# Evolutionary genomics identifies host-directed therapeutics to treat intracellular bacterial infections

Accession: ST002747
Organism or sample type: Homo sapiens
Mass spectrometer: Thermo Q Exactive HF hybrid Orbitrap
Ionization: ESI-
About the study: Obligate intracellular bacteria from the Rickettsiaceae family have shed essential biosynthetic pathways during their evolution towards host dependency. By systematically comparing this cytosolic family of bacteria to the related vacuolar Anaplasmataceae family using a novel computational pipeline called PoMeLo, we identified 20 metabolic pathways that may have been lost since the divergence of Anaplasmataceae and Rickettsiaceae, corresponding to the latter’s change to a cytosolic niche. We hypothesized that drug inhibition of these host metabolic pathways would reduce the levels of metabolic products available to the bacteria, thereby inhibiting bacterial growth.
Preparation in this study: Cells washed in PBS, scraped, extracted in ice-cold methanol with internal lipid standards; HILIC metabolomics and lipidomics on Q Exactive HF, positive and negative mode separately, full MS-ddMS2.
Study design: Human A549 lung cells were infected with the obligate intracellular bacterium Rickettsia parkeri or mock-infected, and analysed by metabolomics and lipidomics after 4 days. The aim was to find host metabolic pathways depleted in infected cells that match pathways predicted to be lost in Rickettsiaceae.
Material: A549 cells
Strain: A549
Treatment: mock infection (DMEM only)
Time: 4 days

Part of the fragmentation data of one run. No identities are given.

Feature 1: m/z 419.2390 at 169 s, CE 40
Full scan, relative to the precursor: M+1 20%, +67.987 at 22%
Ion m/z	RelativeIntensity
59.0126	78
255.2330	100
301.7987	30
337.2357	58

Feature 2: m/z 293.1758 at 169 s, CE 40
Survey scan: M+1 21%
Ion m/z	RelativeIntensity
71.0126	9
79.9575	4
96.9589	20
136.0882	33
164.0820	4
177.0909	6
192.1149	24
193.1591	61
205.1230	6
220.1465	51
221.1542	100
236.1048	69
249.1865	20
293.1775	62

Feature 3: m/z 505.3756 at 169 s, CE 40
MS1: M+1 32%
Ion m/z	RelativeIntensity
59.0125	100
214.9800	12
263.1243	14
301.7857	57
445.3602	13

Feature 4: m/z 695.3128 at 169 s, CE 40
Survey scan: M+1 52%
Ion m/z	RelativeIntensity
59.0126	100
64.0572	10
301.8052	20
453.0527	12
695.3119	68

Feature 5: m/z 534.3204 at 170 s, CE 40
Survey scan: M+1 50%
Ion m/z	RelativeIntensity
86.0438	15
96.0065	18
103.0356	15
285.1783	16
301.7786	33
301.8124	22
309.2788	100
347.1799	17

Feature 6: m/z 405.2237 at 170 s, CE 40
Ion m/z	RelativeIntensity
59.0127	38
86.9576	25
125.1172	25
208.8842	26
219.0143	29
255.2330	100
301.7710	44
301.8051	54
323.2214	77
337.2356	36
383.9512	30

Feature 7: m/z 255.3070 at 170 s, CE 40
Ion m/z	RelativeIntensity
255.1510	1
255.2328	100
255.2978	1

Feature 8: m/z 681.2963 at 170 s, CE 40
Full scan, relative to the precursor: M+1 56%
Ion m/z	RelativeIntensity
69.9947	54
78.9577	100
245.2158	66
301.7668	75
301.8006	74
317.9583	66
436.2303	58
681.2970	87

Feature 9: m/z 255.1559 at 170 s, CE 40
Ion m/z	RelativeIntensity
237.2219	100

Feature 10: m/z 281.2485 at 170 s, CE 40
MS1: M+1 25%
Ion m/z	RelativeIntensity
224.0699	1
281.2486	100

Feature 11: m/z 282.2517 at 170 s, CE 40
Ion m/z	RelativeIntensity
70.0751	4
234.2193	4
262.8736	4
282.2520	100

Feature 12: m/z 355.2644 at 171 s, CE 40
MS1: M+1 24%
Ion m/z	RelativeIntensity
61.9872	61
99.9248	37
116.9274	58
223.1853	23
355.2652	100

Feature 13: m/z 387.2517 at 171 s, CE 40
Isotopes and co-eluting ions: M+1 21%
Ion m/z	RelativeIntensity
59.0126	32
92.9948	4
141.0150	6
195.0533	6
236.9956	5
301.7835	8
305.2486	100
387.2516	23

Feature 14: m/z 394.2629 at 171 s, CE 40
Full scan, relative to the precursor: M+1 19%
Ion m/z	RelativeIntensity
51.0513	9
52.9379	10
59.0126	19
61.9871	100
111.9104	9
301.7804	23

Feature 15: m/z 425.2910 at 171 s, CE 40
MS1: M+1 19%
Ion m/z	RelativeIntensity
50.6143	41
89.1318	45
104.1877	49
111.2802	42
121.3039	46
127.7383	42
301.7898	100
306.5748	50
312.3618	60

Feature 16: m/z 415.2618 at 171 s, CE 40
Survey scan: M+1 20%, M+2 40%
Ion m/z	RelativeIntensity
56.9915	21
59.0126	100
98.8648	18
301.7756	23

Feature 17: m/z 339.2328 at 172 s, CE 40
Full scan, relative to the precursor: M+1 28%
Ion m/z	RelativeIntensity
101.1084	1
105.0572	1
163.1119	100
183.0117	7
184.0214	1
234.1528	1
241.2077	1
301.8093	3
339.2352	63

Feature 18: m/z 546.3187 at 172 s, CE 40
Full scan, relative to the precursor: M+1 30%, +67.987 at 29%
Ion m/z	RelativeIntensity
78.9579	69
82.0676	5
140.0111	18
140.1200	5
196.0367	24
228.2256	5
267.2704	23
301.8044	15
464.3146	100
478.5839	5

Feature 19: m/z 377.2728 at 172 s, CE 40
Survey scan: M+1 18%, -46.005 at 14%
Ion m/z	RelativeIntensity
101.0345	67
117.9258	67
249.7931	75
301.7864	100
355.9879	75

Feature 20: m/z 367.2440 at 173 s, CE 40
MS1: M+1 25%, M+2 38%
Ion m/z	RelativeIntensity
66.3592	55
95.1473	59
127.7602	57
193.4241	70
195.3454	59
289.7026	59
301.7917	100

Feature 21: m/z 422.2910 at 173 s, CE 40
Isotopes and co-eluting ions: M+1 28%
Ion m/z	RelativeIntensity
69.4613	43
71.5233	36
72.1618	41
82.6654	44
104.6290	41
109.4583	39
109.8826	42
125.2323	40
301.7968	100
363.3854	43

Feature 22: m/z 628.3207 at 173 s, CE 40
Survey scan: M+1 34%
Ion m/z	RelativeIntensity
78.9580	55
80.0270	12
103.0460	12
188.0161	15
196.0383	25
220.8313	12
267.2704	16
301.7889	37
331.8938	15
464.3132	100
602.0682	13

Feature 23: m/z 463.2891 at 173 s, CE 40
Ion m/z	RelativeIntensity
59.0125	38
96.9589	100
225.1850	7
301.8087	8
404.9899	7
463.2889	43

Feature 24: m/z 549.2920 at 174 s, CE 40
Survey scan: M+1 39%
Ion m/z	RelativeIntensity
61.9872	100
73.9297	23
78.9578	92
140.0109	40
196.0364	48
267.2691	58
301.7968	45
464.3133	99
491.5886	24
506.9231	22
514.8934	23
549.2932	50

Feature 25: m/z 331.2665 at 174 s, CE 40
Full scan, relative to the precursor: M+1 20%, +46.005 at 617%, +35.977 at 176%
Ion m/z	RelativeIntensity
80.0698	7
88.0743	7
118.1296	8
295.2466	18
301.7778	13
301.8146	18
313.2574	30
331.2679	100

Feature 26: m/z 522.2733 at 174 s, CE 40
Ion m/z	RelativeIntensity
53.0736	20
69.0108	22
78.9580	100
117.1405	24
196.0378	31
248.8946	22
301.7991	40
336.7375	27
464.3156	86

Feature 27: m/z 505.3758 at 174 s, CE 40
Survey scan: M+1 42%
Ion m/z	RelativeIntensity
59.0125	100
146.9803	15
151.9283	19
284.0967	19

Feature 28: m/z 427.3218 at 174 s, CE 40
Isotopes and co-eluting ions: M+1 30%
Ion m/z	RelativeIntensity
235.9178	6
301.7869	9
399.7067	6
427.3217	100

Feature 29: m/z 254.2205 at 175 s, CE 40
Ion m/z	RelativeIntensity
67.4779	11
77.4057	10
95.7353	11
103.2450	11
169.2805	13
215.9144	13
254.2207	100

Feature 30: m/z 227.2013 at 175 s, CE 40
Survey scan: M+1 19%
Ion m/z	RelativeIntensity
72.9338	5
174.1460	6
227.2015	100

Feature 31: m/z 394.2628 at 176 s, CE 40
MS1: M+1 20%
Ion m/z	RelativeIntensity
61.9870	100
75.0285	8
159.1091	8
184.0334	8
296.9117	10
301.7963	22
311.6967	9

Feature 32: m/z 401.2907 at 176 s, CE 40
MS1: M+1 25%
Ion m/z	RelativeIntensity
52.4643	55
57.8740	55
68.9744	61
69.0291	56
69.6581	57
87.3709	64
183.3495	64
301.7917	100
351.5728	78

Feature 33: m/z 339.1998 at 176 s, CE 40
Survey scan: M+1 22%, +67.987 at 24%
Ion m/z	RelativeIntensity
106.1399	7
130.9283	6
163.1120	7
183.0116	45
263.9969	6
301.7888	12
339.1995	100

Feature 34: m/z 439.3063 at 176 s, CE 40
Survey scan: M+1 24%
Ion m/z	RelativeIntensity
59.0128	100
61.9872	29
154.8096	26
231.0639	27

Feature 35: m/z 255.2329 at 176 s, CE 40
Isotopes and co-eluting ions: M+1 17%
Ion m/z	RelativeIntensity
255.1557	1
255.1672	1
255.2327	100
255.2959	1

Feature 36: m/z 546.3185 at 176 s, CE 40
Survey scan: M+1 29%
Ion m/z	RelativeIntensity
78.9582	100
196.0393	31
301.7790	36
397.7563	25
464.3165	98

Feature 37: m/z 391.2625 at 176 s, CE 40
Ion m/z	RelativeIntensity
59.0125	100
203.9735	1
331.2690	2

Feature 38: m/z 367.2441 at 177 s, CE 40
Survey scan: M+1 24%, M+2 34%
Ion m/z	RelativeIntensity
54.3964	68
64.1739	53
116.3119	54
157.9907	55
301.7840	100

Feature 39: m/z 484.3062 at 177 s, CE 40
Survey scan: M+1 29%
Ion m/z	RelativeIntensity
75.9697	15
189.0155	24
301.7860	45
312.2907	100

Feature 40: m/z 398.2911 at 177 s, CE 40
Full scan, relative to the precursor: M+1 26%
Ion m/z	RelativeIntensity
86.0214	62
204.9829	53
301.7975	100

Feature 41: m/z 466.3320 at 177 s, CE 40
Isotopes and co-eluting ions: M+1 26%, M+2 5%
Ion m/z	RelativeIntensity
59.0128	4
61.9873	3
71.0978	3
78.9578	94
110.9974	2
134.0794	2
140.0109	27
154.8757	3
301.7970	3
303.9728	3
405.2767	14
420.2628	3
466.3300	100

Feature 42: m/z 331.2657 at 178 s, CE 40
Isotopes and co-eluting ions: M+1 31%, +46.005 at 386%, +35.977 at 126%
Ion m/z	RelativeIntensity
76.9685	4
101.9360	4
286.3046	4
295.2455	9
301.7840	8
313.2593	11
331.2659	100

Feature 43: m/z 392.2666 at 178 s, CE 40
Ion m/z	RelativeIntensity
56.9123	3
59.0126	100
60.0161	10
125.9045	3
301.7744	6
301.8066	5
330.3558	3

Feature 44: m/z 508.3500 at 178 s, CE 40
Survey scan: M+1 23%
Ion m/z	RelativeIntensity
61.9872	93
125.8622	50
181.7888	53
301.7954	100
308.6652	61
366.4315	55
433.8721	52
442.6766	55

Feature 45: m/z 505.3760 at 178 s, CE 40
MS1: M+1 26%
Ion m/z	RelativeIntensity
59.0126	100
71.4758	16
91.7616	16
94.6508	17
109.4005	20
117.0089	18
179.6953	17
301.7970	29

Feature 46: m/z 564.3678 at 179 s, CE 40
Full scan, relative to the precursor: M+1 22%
Ion m/z	RelativeIntensity
51.9516	20
61.9872	19
117.0543	100
169.8740	20
385.0264	21
537.8844	21

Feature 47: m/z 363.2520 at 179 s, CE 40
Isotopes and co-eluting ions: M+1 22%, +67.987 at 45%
Ion m/z	RelativeIntensity
51.9576	5
59.0127	19
107.0134	5
170.9076	6
184.7779	5
218.0847	5
265.0322	6
281.2486	100
301.7672	11
301.8069	13
363.2512	27

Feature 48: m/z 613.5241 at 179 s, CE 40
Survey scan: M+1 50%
Ion m/z	RelativeIntensity
78.9148	9
115.1324	12
281.2489	100
301.7905	12
444.4828	8
473.3145	9

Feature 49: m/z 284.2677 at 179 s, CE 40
Ion m/z	RelativeIntensity
56.6190	3
71.4577	2
83.3206	3
88.4062	3
122.1980	3
245.5361	3
284.2677	100

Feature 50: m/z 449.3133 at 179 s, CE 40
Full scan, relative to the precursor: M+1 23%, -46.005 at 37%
Ion m/z	RelativeIntensity
102.1136	67
136.8383	76
217.8509	77
301.7672	76
301.7997	100

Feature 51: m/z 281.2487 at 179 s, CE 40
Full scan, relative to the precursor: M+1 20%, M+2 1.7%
Ion m/z	RelativeIntensity
281.1737	1
281.2486	100
281.3452	1

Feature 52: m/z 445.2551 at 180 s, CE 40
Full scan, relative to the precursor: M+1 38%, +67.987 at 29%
Ion m/z	RelativeIntensity
59.0127	55
68.9947	16
117.1571	16
281.2488	100
301.8033	31
363.2542	89
440.3656	18

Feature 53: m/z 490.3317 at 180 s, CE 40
Ion m/z	RelativeIntensity
78.9580	100
122.0603	19
140.0116	24
286.9125	17
301.7952	25
449.1795	21
490.3300	99

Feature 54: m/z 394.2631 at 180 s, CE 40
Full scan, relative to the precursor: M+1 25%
Ion m/z	RelativeIntensity
59.0126	12
61.9871	100
67.8816	7
268.3018	8
301.7802	14

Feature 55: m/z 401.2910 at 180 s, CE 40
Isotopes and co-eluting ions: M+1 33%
Ion m/z	RelativeIntensity
62.6089	62
66.5493	67
69.1662	71
75.4823	65
78.3335	59
81.4085	74
87.1606	70
92.0405	64
92.2895	65
185.6270	72
274.3806	65
301.7928	100
320.3181	75

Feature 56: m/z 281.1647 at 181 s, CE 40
Ion m/z	RelativeIntensity
281.1534	1
281.2487	100
281.3231	1

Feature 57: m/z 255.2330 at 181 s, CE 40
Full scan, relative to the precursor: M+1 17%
Ion m/z	RelativeIntensity
154.9466	1
255.2330	100

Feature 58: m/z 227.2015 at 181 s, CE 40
Ion m/z	RelativeIntensity
58.2984	7
84.2817	6
101.7556	6
227.2015	100

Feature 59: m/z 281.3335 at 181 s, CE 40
Ion m/z	RelativeIntensity
281.1741	1
281.2487	100

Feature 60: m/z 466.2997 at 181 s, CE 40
Ion m/z	RelativeIntensity
61.9872	23
78.0870	14
132.0454	14
133.8292	16
153.1057	13
196.2150	13
281.2495	100
301.8055	23
394.8557	17

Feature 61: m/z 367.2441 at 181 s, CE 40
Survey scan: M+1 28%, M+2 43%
Ion m/z	RelativeIntensity
61.9873	86
92.8646	41
185.0264	42
200.9880	38
272.9002	43
301.7852	100

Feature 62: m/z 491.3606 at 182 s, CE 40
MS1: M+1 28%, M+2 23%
Ion m/z	RelativeIntensity
51.0707	41
78.9582	54
300.3472	45
301.7968	100
451.7534	45
457.2676	52
469.0094	41

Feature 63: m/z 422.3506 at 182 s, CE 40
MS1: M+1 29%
Ion m/z	RelativeIntensity
59.0126	100
77.0968	20
115.7488	21
135.1815	22
301.7996	34

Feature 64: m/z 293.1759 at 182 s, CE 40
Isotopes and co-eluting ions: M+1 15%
Ion m/z	RelativeIntensity
71.0129	12
96.9591	24
136.0883	28
174.8365	5
177.0919	9
192.1156	25
193.1592	53
205.1229	6
220.1464	55
221.1545	100
236.1054	66
249.1864	19
256.9833	6
293.1772	60

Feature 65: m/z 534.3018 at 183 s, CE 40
Ion m/z	RelativeIntensity
233.0419	14
301.7788	20
301.8125	12
312.2915	100

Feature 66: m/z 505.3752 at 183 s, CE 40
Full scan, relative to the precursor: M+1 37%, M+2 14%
Ion m/z	RelativeIntensity
59.0125	100
86.0242	10
90.0234	8
101.9749	10
301.7861	15

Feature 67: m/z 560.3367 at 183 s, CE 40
Ion m/z	RelativeIntensity
52.0394	17
57.9076	17
97.0683	19
180.7782	18
209.1173	20
301.7809	47
335.2943	100

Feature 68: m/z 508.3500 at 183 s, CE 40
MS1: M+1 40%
Ion m/z	RelativeIntensity
61.9872	100
261.2920	37
301.7997	58
372.6575	36
402.0580	37

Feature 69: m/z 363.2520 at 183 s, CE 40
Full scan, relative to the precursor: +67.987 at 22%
Ion m/z	RelativeIntensity
59.0127	15
67.0771	4
114.0354	5
215.2355	8
281.2487	100
281.2835	8
301.7683	8
301.8083	10
363.2503	23

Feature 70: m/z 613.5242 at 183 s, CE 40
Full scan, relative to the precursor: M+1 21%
Ion m/z	RelativeIntensity
52.9274	8
281.2487	100
301.7950	17
331.2713	9
448.5153	9
459.8651	9

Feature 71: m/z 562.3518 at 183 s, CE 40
Ion m/z	RelativeIntensity
59.0127	62
61.9873	21
115.0389	100
301.7867	30

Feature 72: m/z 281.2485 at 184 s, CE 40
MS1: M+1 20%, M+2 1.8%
Ion m/z	RelativeIntensity
180.0658	1
281.2484	100

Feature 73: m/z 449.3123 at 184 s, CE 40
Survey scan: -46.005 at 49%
Ion m/z	RelativeIntensity
221.0874	100
301.8082	85
317.7553	84
387.8629	81

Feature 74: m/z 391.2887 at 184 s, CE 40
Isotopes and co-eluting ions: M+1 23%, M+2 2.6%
Ion m/z	RelativeIntensity
59.0125	100
301.8069	1
331.2672	2

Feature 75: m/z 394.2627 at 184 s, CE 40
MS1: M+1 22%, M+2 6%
Ion m/z	RelativeIntensity
59.0128	7
61.9871	100
144.1354	6
301.7722	8
301.8037	12
304.9850	6

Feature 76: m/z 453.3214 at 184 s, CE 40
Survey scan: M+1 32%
Ion m/z	RelativeIntensity
59.0129	100
194.8737	28
196.1059	32
311.9378	32

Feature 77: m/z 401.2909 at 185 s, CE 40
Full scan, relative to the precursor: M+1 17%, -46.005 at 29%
Ion m/z	RelativeIntensity
66.0997	66
76.8865	79
103.1063	76
269.1872	84
301.7820	100

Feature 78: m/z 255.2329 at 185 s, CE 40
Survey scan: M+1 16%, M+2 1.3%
Ion m/z	RelativeIntensity
154.9460	1
255.2328	100

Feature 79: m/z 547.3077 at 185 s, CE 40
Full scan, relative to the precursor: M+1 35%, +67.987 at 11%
Ion m/z	RelativeIntensity
79.9562	3
96.9590	100
110.0296	2
301.7820	8
301.8168	3
310.7195	3
465.2392	2
465.3041	100
547.3124	3

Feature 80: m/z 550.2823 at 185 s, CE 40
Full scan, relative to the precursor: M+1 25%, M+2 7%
Ion m/z	RelativeIntensity
61.9874	12
96.9590	100
180.0732	4
241.7886	4
301.7862	6
425.1137	4
465.3041	58
466.3080	4
475.5326	3
550.2813	40

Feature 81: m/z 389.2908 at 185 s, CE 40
Ion m/z	RelativeIntensity
57.0269	27
59.0128	100
72.9734	27
301.7986	82
359.7316	37

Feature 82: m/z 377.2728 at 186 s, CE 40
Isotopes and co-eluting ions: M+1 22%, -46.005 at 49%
Ion m/z	RelativeIntensity
86.0252	4
96.9591	76
138.0194	4
139.1469	5
241.2614	5
311.3606	5
314.0295	5
318.2792	5
377.2728	100

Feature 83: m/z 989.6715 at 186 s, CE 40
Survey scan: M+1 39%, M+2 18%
Ion m/z	RelativeIntensity
79.9561	3
96.9589	75
181.0055	2
222.2214	2
448.2877	2
465.3044	100

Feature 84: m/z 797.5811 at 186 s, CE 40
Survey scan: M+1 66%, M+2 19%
Ion m/z	RelativeIntensity
77.9591	9
96.9590	72
110.1474	8
301.8017	19
304.8233	9
465.3021	100
497.9897	9
507.6114	9
541.1556	10

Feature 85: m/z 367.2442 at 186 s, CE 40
Ion m/z	RelativeIntensity
52.1818	54
56.2313	62
56.6597	63
91.5253	60
103.4773	65
116.7048	68
126.5065	85
301.7780	100
349.6439	66
356.2863	66

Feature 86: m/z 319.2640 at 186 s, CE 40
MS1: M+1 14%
Ion m/z	RelativeIntensity
53.9376	2
59.0126	3
79.9560	2
171.8631	2
192.2295	2
301.7783	4
301.8153	4
319.2641	100

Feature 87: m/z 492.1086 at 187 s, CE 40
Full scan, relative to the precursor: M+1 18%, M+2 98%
Ion m/z	RelativeIntensity
63.0873	8
66.0248	7
121.0657	7
166.8654	10
184.8761	77
202.8865	44
220.8529	100
301.7780	14
456.1318	72
492.1072	54

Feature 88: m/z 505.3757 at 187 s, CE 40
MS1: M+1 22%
Ion m/z	RelativeIntensity
59.0126	100
75.0418	6
205.0837	6
240.2988	6
301.7870	17
445.3527	12
486.1357	6

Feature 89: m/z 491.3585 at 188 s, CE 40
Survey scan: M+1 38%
Ion m/z	RelativeIntensity
108.9414	33
190.8440	25
286.3545	33
301.7849	100
301.8210	38
332.3356	32

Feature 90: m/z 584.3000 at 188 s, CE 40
Ion m/z	RelativeIntensity
60.9874	6
63.0350	5
75.9166	6
97.9239	6
144.9903	8
247.1587	6
301.7872	11
312.2916	100
454.2771	6
582.6188	6

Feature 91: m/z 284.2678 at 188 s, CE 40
Ion m/z	RelativeIntensity
108.9216	2
126.0245	2
152.2637	2
284.2676	100
